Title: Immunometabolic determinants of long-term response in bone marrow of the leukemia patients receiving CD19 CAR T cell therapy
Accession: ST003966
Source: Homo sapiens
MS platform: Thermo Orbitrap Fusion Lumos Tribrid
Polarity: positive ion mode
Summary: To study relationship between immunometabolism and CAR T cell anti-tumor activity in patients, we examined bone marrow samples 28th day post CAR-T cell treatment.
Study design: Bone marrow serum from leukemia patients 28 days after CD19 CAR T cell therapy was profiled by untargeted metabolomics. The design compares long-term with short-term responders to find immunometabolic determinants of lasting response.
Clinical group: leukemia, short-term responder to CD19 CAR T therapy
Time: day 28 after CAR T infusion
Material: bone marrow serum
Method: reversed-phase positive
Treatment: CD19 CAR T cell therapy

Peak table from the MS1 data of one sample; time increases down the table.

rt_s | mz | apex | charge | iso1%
2 | 159.962 | 6.3e5 | - | -
2 | 171.993 | 6.2e5 | - | -
2 | 184.961 | 6.0e5 | - | -
2 | 303.884 | 6.0e5 | - | -
2 | 178.287 | 6.0e5 | - | -
2 | 118.967 | 5.9e5 | - | -
2 | 276.897 | 5.8e5 | - | -
3 | 158.003 | 5.1e6 | 1 | 4
3 | 268.246 | 2.8e6 | 1 | 14
3 | 217.960 | 1.9e6 | - | -
3 | 126.972 | 1.3e6 | - | -
3 | 153.127 | 1.2e6 | - | -
3 | 172.977 | 1.1e6 | - | -
3 | 295.897 | 1.0e6 | - | -
3 | 267.902 | 8.8e5 | - | -
3 | 154.967 | 8.6e5 | - | -
3 | 165.982 | 8.4e5 | - | -
3 | 182.029 | 6.3e5 | - | -
3 | 153.998 | 1.1e6 | - | -
3 | 149.967 | 1.1e6 | - | -
4 | 190.993 | 2.7e6 | - | -
4 | 125.986 | 1.2e6 | - | -
5 | 141.978 | 3.9e6 | - | -
5 | 137.987 | 3.1e6 | - | -
5 | 154.990 | 6.4e5 | - | -
7 | 145.049 | 6.4e5 | - | -
7 | 126.136 | 5.9e5 | - | -
8 | 140.982 | 2.2e6 | - | -
8 | 125.986 | 1.3e6 | - | -
9 | 120.024 | 7.8e5 | - | -
9 | 130.008 | 1.4e6 | - | -
10 | 140.982 | 2.3e6 | - | -
11 | 125.986 | 1.5e6 | - | -
11 | 145.049 | 6.9e5 | - | -
18 | 140.982 | 2.2e6 | - | -
22 | 120.024 | 7.9e5 | - | -
23 | 138.986 | 2.7e6 | - | -
23 | 130.008 | 1.4e6 | - | -
24 | 126.136 | 8.1e5 | - | -
25 | 120.024 | 7.2e5 | - | -
26 | 140.982 | 2.2e6 | 1 | 9
26 | 130.008 | 1.4e6 | - | -
26 | 125.986 | 1.6e6 | - | -
26 | 181.993 | 6.7e5 | - | -
28 | 125.986 | 1.6e6 | - | -
30 | 120.024 | 7.3e5 | - | -
31 | 145.050 | 9.1e5 | - | -
32 | 149.023 | 6.0e5 | - | -
32 | 128.019 | 7.0e5 | - | -
33 | 355.070 | 4.8e6 | 1 | 31
33 | 130.966 | 1.3e6 | - | -
33 | 151.096 | 5.8e5 | - | -
34 | 126.136 | 8.9e5 | - | -
34 | 135.945 | 7.2e5 | - | -
34 | 139.987 | 6.5e5 | - | -
34 | 235.181 | 2.0e6 | - | -
34 | 195.123 | 1.7e6 | - | -
36 | 140.982 | 2.2e6 | - | -
36 | 130.008 | 1.5e6 | - | -
38 | 135.945 | 7.9e5 | - | -
38 | 140.982 | 2.0e6 | - | -
39 | 126.136 | 8.8e5 | - | -
40 | 158.003 | 2.3e6 | - | -
41 | 138.986 | 2.4e6 | - | -
41 | 130.008 | 1.3e6 | - | -
41 | 135.945 | 8.2e5 | - | -
41 | 204.928 | 7.2e5 | - | -
41 | 239.149 | 6.8e5 | - | -
41 | 163.940 | 6.2e5 | - | -
41 | 194.944 | 6.0e5 | - | -
42 | 144.961 | 8.7e5 | - | -
42 | 138.986 | 2.4e6 | 1 | 5
43 | 120.024 | 6.4e5 | - | -
44 | 149.023 | 6.5e5 | - | -
45 | 140.982 | 2.1e6 | - | -
45 | 223.064 | 1.4e6 | - | -
45 | 145.050 | 8.8e5 | - | -
45 | 135.945 | 8.6e5 | - | -
45 | 224.899 | 5.8e5 | - | -
46 | 126.136 | 8.1e5 | - | -
48 | 145.050 | 8.4e5 | - | -
49 | 279.924 | 2.5e6 | 1 | 9
49 | 140.002 | 2.2e6 | - | -
49 | 256.908 | 1.8e6 | - | -
49 | 100.024 | 1.3e6 | - | -
49 | 251.930 | 1.1e6 | - | -
49 | 253.925 | 9.6e5 | - | -
49 | 235.952 | 6.0e5 | - | -
49 | 368.856 | 2.6e6 | - | -
49 | 132.998 | 2.6e6 | - | -
49 | 123.040 | 2.0e6 | - | -
49 | 112.978 | 1.7e6 | - | -
49 | 228.914 | 1.6e6 | - | -
49 | 352.878 | 1.2e6 | - | -
49 | 248.901 | 9.4e5 | - | -
49 | 178.289 | 8.7e5 | - | -
49 | 370.889 | 7.9e5 | - | -
49 | 230.890 | 7.8e5 | - | -
49 | 271.917 | 7.5e5 | - | -
49 | 263.947 | 7.4e5 | - | -
49 | 230.910 | 7.1e5 | - | -
49 | 238.898 | 6.8e5 | - | -
49 | 265.903 | 6.1e5 | - | -
50 | 105.003 | 3.8e6 | - | -
50 | 125.991 | 3.7e6 | - | -
50 | 110.012 | 1.2e6 | - | -
50 | 210.903 | 1.0e6 | - | -
50 | 432.857 | 9.0e5 | - | -
50 | 102.973 | 8.9e5 | - | -
50 | 460.854 | 8.6e5 | - | -
50 | 448.834 | 8.3e5 | - | -
50 | 247.893 | 7.1e5 | - | -
50 | 199.941 | 6.1e5 | - | -
50 | 142.035 | 1.3e6 | - | -
50 | 369.924 | 1.3e6 | - | -
50 | 224.990 | 7.6e5 | - | -
50 | 348.868 | 7.1e5 | - | -
50 | 201.974 | 6.8e5 | - | -
51 | 223.989 | 2.4e6 | - | -
51 | 431.384 | 1.7e6 | 1 | 28
51 | 487.358 | 1.1e6 | - | -
51 | 366.405 | 9.5e5 | 2 | 40
51 | 318.876 | 9.2e5 | - | -
51 | 357.400 | 8.7e5 | - | -
51 | 225.987 | 7.4e5 | - | -
51 | 170.030 | 6.6e5 | - | -
51 | 216.922 | 5.8e5 | - | -
51 | 152.036 | 4.1e6 | 1 | 17
51 | 144.992 | 3.7e6 | 1 | 11
51 | 385.902 | 3.2e6 | - | -
51 | 156.014 | 2.9e6 | 1 | 13
51 | 100.024 | 2.8e6 | 1 | 14
51 | 140.002 | 2.7e6 | - | -
51 | 146.030 | 1.8e6 | - | -
51 | 106.963 | 1.5e6 | - | -
51 | 116.986 | 1.5e6 | - | -
51 | 147.990 | 1.2e6 | - | -
51 | 174.991 | 1.2e6 | - | -
51 | 163.003 | 1.1e6 | - | -
51 | 147.025 | 9.7e5 | - | -
51 | 552.337 | 9.3e5 | - | -
51 | 169.046 | 8.1e5 | - | -
51 | 423.396 | 7.9e5 | 2 | 57
51 | 186.007 | 6.7e5 | - | -
51 | 361.394 | 6.4e5 | - | -
51 | 139.018 | 6.3e5 | - | -
51 | 480.368 | 6.1e5 | - | -
52 | 132.998 | 3.2e6 | 1 | 13
52 | 242.000 | 3.1e6 | 1 | 27
52 | 492.844 | 1.6e6 | - | -
52 | 218.911 | 1.5e6 | - | -
52 | 442.878 | 1.4e6 | - | -
52 | 162.007 | 1.2e6 | - | -
52 | 126.983 | 9.8e5 | - | -
52 | 107.001 | 8.8e5 | - | -
52 | 116.002 | 7.9e5 | - | -
52 | 440.389 | 7.5e5 | - | -
52 | 115.011 | 7.3e5 | - | -
52 | 114.988 | 7.3e5 | - | -
52 | 383.399 | 7.2e5 | - | -
52 | 106.004 | 7.1e5 | - | -
52 | 158.928 | 6.9e5 | - | -
52 | 177.007 | 6.7e5 | - | -
53 | 257.977 | 5.0e6 | 1 | 11
53 | 198.940 | 4.4e6 | - | -
53 | 346.908 | 3.7e6 | 1 | 17
53 | 200.973 | 2.7e6 | - | -
53 | 218.984 | 2.4e6 | 1 | 24
53 | 123.040 | 2.3e6 | - | -
53 | 236.921 | 2.0e6 | - | -
53 | 112.978 | 1.8e6 | - | -
53 | 386.866 | 1.6e6 | - | -
53 | 498.813 | 1.3e6 | - | -
53 | 476.866 | 1.3e6 | - | -
53 | 439.373 | 1.1e6 | - | -
53 | 496.363 | 9.0e5 | 2 | 53
53 | 479.369 | 8.8e5 | - | -
53 | 318.420 | 8.4e5 | - | -
53 | 202.971 | 7.8e5 | - | -
53 | 133.976 | 7.2e5 | - | -
53 | 419.877 | 7.1e5 | - | -
53 | 445.825 | 6.4e5 | - | -
53 | 260.923 | 6.2e5 | - | -
53 | 220.944 | 6.2e5 | - | -
53 | 250.939 | 4.5e6 | - | -
53 | 273.955 | 3.3e6 | - | -
53 | 328.898 | 2.9e6 | 1 | 11
53 | 604.792 | 2.0e6 | - | -
53 | 588.814 | 2.0e6 | 1 | 30
53 | 380.896 | 1.5e6 | - | -
53 | 374.394 | 1.3e6 | - | -
53 | 422.379 | 1.1e6 | - | -
53 | 365.388 | 9.3e5 | - | -
53 | 186.923 | 9.0e5 | - | -
53 | 124.024 | 8.5e5 | - | -
53 | 309.415 | 8.0e5 | - | -
53 | 430.368 | 8.0e5 | - | -
53 | 364.919 | 7.6e5 | - | -
53 | 478.826 | 7.2e5 | - | -
53 | 336.887 | 6.9e5 | - | -
53 | 200.937 | 6.7e5 | - | -
53 | 488.375 | 6.4e5 | - | -
53 | 375.410 | 6.4e5 | - | -
53 | 504.351 | 6.4e5 | - | -
53 | 462.849 | 6.2e5 | - | -
53 | 366.879 | 6.2e5 | - | -
53 | 274.950 | 5.9e5 | - | -
53 | 320.909 | 5.8e5 | - | -
54 | 259.937 | 1.0e6 | - | -
54 | 572.836 | 7.3e5 | - | -
54 | 734.748 | 6.6e5 | - | -
54 | 329.928 | 6.5e5 | - | -
54 | 718.771 | 6.1e5 | - | -
54 | 542.821 | 2.2e6 | - | -
54 | 526.843 | 1.3e6 | - | -
54 | 594.831 | 1.3e6 | - | -
54 | 146.165 | 6.3e5 | - | -
55 | 548.838 | 4.1e6 | - | -
55 | 480.850 | 3.9e6 | - | -
55 | 412.863 | 3.3e6 | - | -
55 | 266.928 | 2.5e6 | - | -
55 | 532.860 | 2.3e6 | - | -
55 | 600.848 | 2.2e6 | - | -
55 | 464.873 | 2.0e6 | - | -
55 | 610.808 | 2.0e6 | - | -
55 | 678.795 | 1.7e6 | - | -
55 | 396.886 | 1.6e6 | - | -
55 | 662.818 | 1.5e6 | - | -
55 | 746.783 | 1.5e6 | - | -
55 | 730.805 | 1.5e6 | - | -
55 | 300.916 | 1.4e6 | - | -
55 | 616.825 | 4.3e6 | - | -
55 | 684.812 | 3.8e6 | - | -
55 | 334.915 | 3.5e6 | - | -
55 | 402.902 | 3.4e6 | - | -
55 | 752.799 | 3.4e6 | - | -
55 | 820.787 | 2.6e6 | - | -
55 | 668.835 | 2.6e6 | - | -
55 | 736.822 | 2.4e6 | - | -
55 | 804.808 | 2.1e6 | - | -
55 | 888.774 | 1.9e6 | - | -
55 | 716.834 | 1.3e6 | - | -
55 | 648.846 | 1.2e6 | - | -
55 | 956.761 | 1.0e6 | - | -
55 | 170.958 | 8.9e5 | - | -
55 | 284.938 | 8.2e5 | - | -
56 | 894.791 | 4.8e6 | - | -
56 | 662.853 | 4.4e6 | - | -
56 | 674.851 | 3.4e6 | 1 | 24
56 | 470.890 | 3.4e6 | - | -
56 | 606.865 | 3.2e6 | - | -
56 | 538.877 | 3.1e6 | - | -
56 | 742.839 | 3.0e6 | 1 | 28
56 | 204.957 | 2.9e6 | - | -
56 | 594.865 | 2.9e6 | - | -
56 | 962.778 | 2.8e6 | - | -
56 | 878.813 | 2.6e6 | - | -
56 | 304.896 | 2.5e6 | - | -
56 | 659.844 | 2.4e6 | - | -
56 | 806.815 | 2.4e6 | - | -
56 | 761.824 | 2.4e6 | - | -
56 | 727.831 | 2.4e6 | - | -
56 | 693.837 | 2.2e6 | - | -
56 | 795.818 | 2.1e6 | - | -
56 | 591.857 | 1.9e6 | - | -
56 | 625.851 | 1.8e6 | - | -
56 | 654.864 | 1.8e6 | - | -
56 | 685.848 | 1.7e6 | - | -
56 | 863.805 | 1.7e6 | - | -
56 | 829.812 | 1.7e6 | - | -
56 | 1030.765 | 1.7e6 | - | -
56 | 931.793 | 1.4e6 | - | -
56 | 1033.774 | 1.2e6 | - | -
56 | 821.822 | 1.0e6 | - | -
56 | 602.853 | 9.9e5 | - | -
56 | 292.915 | 8.3e5 | - | -
57 | 408.919 | 4.9e6 | - | -
57 | 730.840 | 4.0e6 | - | -
57 | 544.894 | 3.9e6 | - | -
57 | 340.932 | 3.6e6 | - | -
57 | 476.907 | 3.5e6 | - | -
57 | 810.826 | 3.2e6 | - | -
57 | 798.827 | 3.2e6 | - | -
57 | 866.815 | 2.5e6 | - | -
57 | 670.840 | 2.3e6 | - | -
57 | 934.803 | 2.0e6 | - | -
57 | 440.871 | 2.0e6 | - | -
57 | 712.821 | 1.9e6 | 1 | 58
57 | 688.858 | 1.9e6 | - | -
57 | 738.828 | 1.9e6 | - | -
57 | 756.845 | 1.8e6 | - | -
57 | 722.852 | 1.8e6 | 1 | 45
57 | 790.839 | 1.8e6 | - | -
57 | 897.799 | 1.7e6 | - | -
57 | 508.858 | 1.7e6 | - | -
57 | 620.870 | 1.6e6 | - | -
57 | 1104.769 | 1.5e6 | - | -
57 | 858.826 | 1.4e6 | - | -
57 | 942.790 | 1.4e6 | - | -
57 | 644.833 | 1.4e6 | - | -
57 | 874.801 | 1.3e6 | - | -
57 | 576.845 | 1.3e6 | - | -
57 | 704.833 | 1.3e6 | - | -
57 | 731.341 | 1.3e6 | - | -
57 | 824.832 | 1.3e6 | - | -
57 | 848.795 | 1.3e6 | - | -
57 | 840.807 | 1.2e6 | - | -
57 | 697.348 | 1.1e6 | - | -
57 | 372.883 | 1.1e6 | - | -
57 | 889.810 | 9.4e5 | - | -
57 | 867.317 | 8.1e5 | - | -
57 | 181.084 | 8.1e5 | - | -
57 | 765.335 | 8.1e5 | - | -
57 | 833.323 | 8.0e5 | - | -
57 | 1059.778 | 7.9e5 | - | -
57 | 274.942 | 7.6e5 | - | -
57 | 245.100 | 7.1e5 | - | -
57 | 586.877 | 6.7e5 | - | -
57 | 410.918 | 6.5e5 | - | -
57 | 984.768 | 6.1e5 | - | -
57 | 612.882 | 3.9e6 | 1 | 26
57 | 680.869 | 3.8e6 | 1 | 25
57 | 748.856 | 3.8e6 | 1 | 25
57 | 1036.782 | 3.4e6 | - | -
57 | 816.844 | 3.2e6 | - | -
57 | 741.836 | 2.9e6 | - | -
57 | 884.831 | 2.9e6 | - | -
57 | 563.880 | 2.9e6 | - | -
57 | 605.861 | 1.9e6 | - | -
57 | 734.350 | 1.9e6 | 2 | 49
57 | 870.325 | 1.5e6 | - | -
57 | 892.819 | 1.2e6 | - | -
57 | 926.813 | 1.2e6 | - | -
57 | 960.806 | 1.1e6 | - | -
57 | 916.782 | 1.0e6 | - | -
57 | 129.052 | 1.0e6 | - | -
57 | 766.835 | 9.5e5 | - | -
57 | 630.861 | 7.6e5 | - | -
58 | 971.804 | 4.5e6 | 1 | 28
58 | 1005.797 | 4.3e6 | - | -
58 | 707.842 | 4.0e6 | - | -
58 | 1039.791 | 3.1e6 | 1 | 47
58 | 1073.785 | 3.0e6 | - | -
58 | 775.829 | 2.8e6 | 1 | 27
58 | 809.823 | 2.7e6 | - | -
58 | 673.848 | 2.7e6 | - | -
58 | 843.816 | 2.5e6 | - | -
58 | 1141.772 | 2.5e6 | - | -
58 | 639.854 | 2.4e6 | 1 | 26
58 | 945.797 | 2.3e6 | 1 | 79
58 | 700.357 | 2.3e6 | 2 | 43
58 | 802.337 | 2.2e6 | - | -
58 | 759.854 | 2.2e6 | - | -
58 | 793.848 | 2.1e6 | - | -
58 | 877.810 | 2.0e6 | - | -
58 | 657.872 | 2.0e6 | - | -
58 | 952.818 | 1.9e6 | - | -
58 | 768.344 | 1.9e6 | 2 | 56
58 | 836.331 | 1.9e6 | 2 | 94
58 | 691.866 | 1.8e6 | - | -
58 | 1013.785 | 1.8e6 | 1 | 65
58 | 1107.778 | 1.8e6 | 1 | 70
58 | 895.828 | 1.8e6 | - | -
58 | 632.369 | 1.7e6 | - | -
58 | 904.319 | 1.7e6 | 2 | 83
58 | 938.312 | 1.6e6 | - | -
58 | 1209.759 | 1.6e6 | - | -
58 | 979.791 | 1.6e6 | - | -
58 | 929.821 | 1.6e6 | - | -
58 | 827.841 | 1.6e6 | - | -
58 | 1175.766 | 1.5e6 | - | -
58 | 780.808 | 1.5e6 | - | -
58 | 666.363 | 1.5e6 | 2 | 79
58 | 972.305 | 1.4e6 | 2 | 89
58 | 1047.778 | 1.3e6 | - | -
58 | 1020.805 | 1.2e6 | - | -
58 | 1074.286 | 1.1e6 | - | -
58 | 1006.299 | 1.0e6 | - | -
58 | 994.800 | 8.9e5 | - | -
58 | 708.344 | 8.3e5 | - | -
58 | 217.105 | 3.4e6 | - | -
58 | 861.834 | 2.3e6 | 1 | 36
58 | 725.860 | 1.9e6 | - | -
58 | 911.803 | 1.9e6 | - | -
58 | 623.879 | 1.7e6 | - | -
58 | 516.998 | 1.5e6 | - | -
58 | 616.939 | 1.5e6 | - | -
58 | 997.809 | 1.4e6 | - | -
58 | 963.815 | 1.1e6 | - | -
58 | 257.162 | 1.0e6 | - | -
58 | 115.087 | 6.3e5 | - | -
59 | 155.079 | 3.6e6 | - | -
59 | 133.097 | 2.9e6 | - | -
59 | 177.061 | 2.6e6 | - | -
59 | 1002.795 | 2.4e6 | - | -
59 | 173.078 | 2.2e6 | - | -
59 | 820.901 | 2.1e6 | - | -
59 | 1065.796 | 2.1e6 | - | -
59 | 870.951 | 1.9e6 | - | -
59 | 261.131 | 1.2e6 | - | -
